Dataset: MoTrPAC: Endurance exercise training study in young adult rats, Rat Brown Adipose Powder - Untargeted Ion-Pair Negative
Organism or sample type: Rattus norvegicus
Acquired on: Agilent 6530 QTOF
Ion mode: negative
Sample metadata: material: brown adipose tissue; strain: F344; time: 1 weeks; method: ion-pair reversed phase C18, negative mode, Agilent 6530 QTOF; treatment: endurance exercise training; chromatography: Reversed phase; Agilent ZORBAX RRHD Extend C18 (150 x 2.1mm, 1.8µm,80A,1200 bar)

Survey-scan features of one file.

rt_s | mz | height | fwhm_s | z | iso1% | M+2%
512 | 896.617 | 2.8e3 | 6 | 2 | 83 | -
512 | 1054.199 | 2.8e3 | 5 | - | - | -
512 | 885.624 | 2.5e3 | 6 | 2 | 79 | -
512 | 463.993 | 2.5e3 | 8 | - | - | -
512 | 464.975 | 2.5e3 | 10 | - | - | -
512 | 888.632 | 2.4e3 | 6 | 2 | 85 | -
512 | 1182.119 | 2.2e3 | 7 | - | - | -
512 | 710.123 | 2.0e3 | 8 | - | - | -
513 | 794.060 | 9.7e3 | 9 | 1 | 33 | -
513 | 793.045 | 8.4e3 | 7 | - | - | -
513 | 300.107 | 7.7e3 | 7 | 1 | 28 | -
513 | 791.087 | 6.7e3 | 8 | 1 | 39 | -
513 | 447.986 | 6.3e3 | 9 | - | - | -
513 | 1062.665 | 5.8e3 | 6 | 1 | 25 | -
513 | 443.987 | 4.7e3 | 7 | - | - | -
513 | 1140.106 | 4.1e3 | 6 | 1 | 57 | 27
513 | 737.082 | 3.8e3 | 8 | 1 | 36 | -
513 | 316.074 | 3.5e3 | 7 | - | - | -
513 | 88.041 | 3.2e3 | 5 | - | - | -
513 | 816.044 | 3.1e3 | 11 | - | - | -
513 | 146.083 | 3.1e3 | 5 | - | - | -
513 | 1081.140 | 2.8e3 | 6 | 1 | 47 | -
513 | 899.623 | 2.7e3 | 6 | 2 | 71 | -
513 | 1059.157 | 2.7e3 | 6 | 2 | 117 | -
513 | 1160.138 | 2.5e3 | 8 | 1 | 40 | -
513 | 672.128 | 2.4e3 | 5 | - | - | -
513 | 376.092 | 2.0e3 | 8 | - | - | -
513 | 666.109 | 2.0e3 | 6 | - | - | -
514 | 459.196 | 4.3e3 | 5 | - | - | -
514 | 815.028 | 4.1e3 | 9 | - | - | -
514 | 526.029 | 3.9e3 | 11 | 1 | 27 | -
514 | 731.081 | 3.7e3 | 10 | 1 | 38 | -
514 | 530.960 | 2.7e3 | 10 | - | - | -
514 | 1170.125 | 2.5e3 | 10 | 1 | 40 | -
514 | 132.924 | 2.3e3 | 29 | - | - | -
515 | 325.108 | 7.7e3 | 4 | - | - | -
515 | 509.995 | 5.0e3 | 14 | - | - | -
515 | 1163.103 | 4.9e3 | 9 | 1 | 52 | 22
515 | 274.024 | 3.2e3 | 7 | - | - | -
515 | 430.063 | 2.6e3 | 8 | - | - | -
515 | 1185.086 | 2.4e3 | 10 | - | - | -
515 | 606.086 | 2.3e3 | 9 | - | - | -
515 | 385.082 | 2.1e3 | 6 | - | - | -
515 | 730.120 | 2.1e3 | 9 | - | - | -
516 | 885.056 | 5.0e3 | 12 | 1 | 29 | -
516 | 438.127 | 3.3e3 | 6 | - | - | -
516 | 532.043 | 2.5e3 | 12 | - | - | -
516 | 537.995 | 2.1e3 | 11 | - | - | -
517 | 1011.311 | 3.1e3 | 14 | 1 | 49 | -
518 | 656.177 | 4.9e3 | 5 | 1 | 32 | -
518 | 600.988 | 3.6e3 | 21 | - | - | -
518 | 594.973 | 2.8e3 | 10 | - | - | -
518 | 970.033 | 2.3e3 | 7 | 1 | 42 | -
518 | 678.158 | 2.0e3 | 6 | - | - | -
519 | 394.091 | 6.2e3 | 5 | - | - | -
519 | 130.945 | 4.3e3 | 20 | - | - | -
521 | 685.966 | 2.8e3 | 16 | - | - | -
521 | 115.921 | 2.1e3 | 32 | - | - | -
524 | 161.914 | 4.8e3 | 23 | - | - | -
524 | 219.978 | 4.1e3 | 26 | - | - | -
524 | 59.015 | 3.8e3 | 33 | - | - | -
525 | 381.009 | 2.5e3 | 26 | - | - | -
526 | 299.007 | 3.7e3 | 27 | - | - | -
526 | 869.213 | 3.6e3 | 5 | 1 | 57 | 20
526 | 383.984 | 2.3e3 | 24 | - | - | -
529 | 254.982 | 2.4e3 | 4 | - | - | -
529 | 243.900 | 2.1e3 | 22 | - | - | -
531 | 301.981 | 2.0e3 | 24 | - | - | -
532 | 141.017 | 4.2e3 | 26 | - | - | -
532 | 231.944 | 2.2e3 | 21 | - | - | -
533 | 143.992 | 3.8e3 | 19 | - | - | -
533 | 222.952 | 2.7e3 | 24 | - | - | -
534 | 1051.945 | 1.0e4 | 3 | 1 | 30 | -
534 | 955.972 | 3.1e3 | 4 | - | - | -
534 | 1037.931 | 2.1e3 | 4 | - | - | -
535 | 1062.018 | 2.0e3 | 6 | - | - | -
538 | 225.927 | 5.5e3 | 23 | - | - | -
539 | 328.045 | 9.0e3 | 5 | - | - | -
539 | 326.193 | 2.2e3 | 25 | - | - | -
539 | 401.899 | 2.1e3 | 18 | - | - | -
540 | 245.035 | 2.8e3 | 8 | - | - | -
540 | 413.022 | 2.3e3 | 5 | - | - | -
541 | 582.192 | 2.6e3 | 6 | 1 | 29 | -
542 | 980.189 | 6.1e3 | 12 | 1 | 38 | -
542 | 940.200 | 4.0e3 | 5 | 1 | 43 | -
542 | 671.075 | 3.4e3 | 10 | - | - | -
542 | 1002.171 | 2.6e3 | 9 | - | - | -
542 | 962.185 | 2.4e3 | 4 | - | - | -
543 | 711.070 | 1.0e4 | 8 | - | - | -
543 | 844.359 | 2.8e3 | 8 | 1 | 54 | -
543 | 733.052 | 2.5e3 | 8 | - | - | -
543 | 928.212 | 2.3e3 | 6 | 2 | 99 | -
543 | 677.091 | 2.1e3 | 10 | - | - | -
544 | 667.065 | 6.1e3 | 8 | 1 | 34 | 62
544 | 734.068 | 3.6e3 | 10 | 1 | 35 | -
544 | 657.108 | 3.1e3 | 10 | - | - | -
544 | 1090.752 | 2.3e3 | 5 | 2 | 67 | -
544 | 939.203 | 2.2e3 | 8 | 2 | 66 | -
544 | 950.196 | 2.0e3 | 7 | 1 | 50 | -
545 | 305.069 | 3.4e3 | 6 | 2 | 33 | -
